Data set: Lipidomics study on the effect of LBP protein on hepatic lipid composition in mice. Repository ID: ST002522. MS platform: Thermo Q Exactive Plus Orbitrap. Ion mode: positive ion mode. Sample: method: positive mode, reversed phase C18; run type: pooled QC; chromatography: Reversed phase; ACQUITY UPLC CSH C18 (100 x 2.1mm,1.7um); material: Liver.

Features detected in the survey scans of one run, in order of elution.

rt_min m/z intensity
11.45 756.552 1.2e6
11.45 851.787 1.2e6
11.45 790.534 1.2e6
11.45 833.585 1.2e6
11.45 632.526 1.1e6
11.45 742.536 9.4e5
11.45 794.605 8.6e5
11.47 866.662 9.3e6
11.47 826.570 1.8e6
11.47 649.518 1.1e6
11.47 700.588 1.0e6
11.47 639.496 1.0e6
11.47 1197.795 9.8e5
11.48 629.512 5.6e6
11.48 825.685 3.2e6
11.48 670.577 2.8e6
11.48 852.645 1.8e6
11.48 802.571 1.4e6
11.48 580.566 1.3e6
11.48 829.682 1.3e6
11.48 653.550 1.2e6
11.48 1175.813 1.1e6
11.48 645.486 1.0e6
11.48 666.687 8.9e5
11.51 568.565 1.5e7
11.51 754.574 2.2e6
11.51 770.602 1.9e6
11.51 590.548 1.7e6
11.51 565.566 1.2e6
11.53 803.668 1.4e6
11.55 1149.798 1.2e6
11.55 1171.777 9.1e5
11.59 774.634 1.2e7
11.59 707.501 1.1e7
11.59 850.667 8.3e6
11.59 1206.790 6.8e6
11.59 1189.763 3.5e6
11.59 1134.787 1.7e6
11.59 780.551 1.5e6
11.59 664.624 1.5e6
11.59 367.320 1.3e6
11.59 1232.805 1.0e6
11.59 796.621 9.7e5
11.59 651.535 8.9e5
11.59 1180.773 8.6e5
11.61 341.304 1.1e7
11.61 669.546 8.0e6
11.61 717.543 6.6e6
11.61 740.618 4.1e6
11.61 385.273 2.4e6
11.61 311.236 1.4e6
11.61 733.516 1.3e6
11.61 646.548 1.2e6
11.61 695.561 1.0e6
11.61 612.592 9.9e5
11.61 845.647 8.6e5
11.63 916.678 2.3e6
11.65 629.511 1.2e7
11.65 806.604 1.2e7
11.65 606.582 2.5e6
11.65 1190.767 2.3e6
11.65 846.634 1.7e6
11.65 645.486 1.7e6
11.65 327.289 1.7e6
11.65 589.519 1.4e6
11.65 798.635 1.2e6
11.65 588.571 1.2e6
11.65 1108.771 9.9e5
11.65 1211.745 8.5e5
11.67 622.613 1.5e7
11.67 782.604 8.2e6
11.67 667.670 8.9e5
11.69 716.618 1.5e7
11.69 785.231 1.1e7
11.69 562.555 8.7e6
11.69 709.516 8.0e6
11.69 671.561 7.3e6
11.69 602.548 4.8e6
11.69 759.302 2.5e6
11.69 800.246 2.4e6
11.69 389.304 2.2e6
11.69 799.247 2.2e6
11.69 743.197 1.5e6
11.69 814.283 1.4e6
11.69 653.551 1.3e6
11.69 681.687 1.3e6
11.69 794.643 1.1e6
11.69 738.624 1.1e6
11.69 301.230 1.1e6
11.71 655.527 7.6e6
11.71 890.661 2.9e6
11.71 876.683 2.9e6
11.71 671.502 1.6e6
11.71 678.603 1.4e6
11.71 615.534 8.4e5
11.73 704.556 3.8e6
11.73 652.550 8.8e5
11.75 269.226 6.0e6
11.75 541.461 2.5e6
11.75 796.665 2.4e6
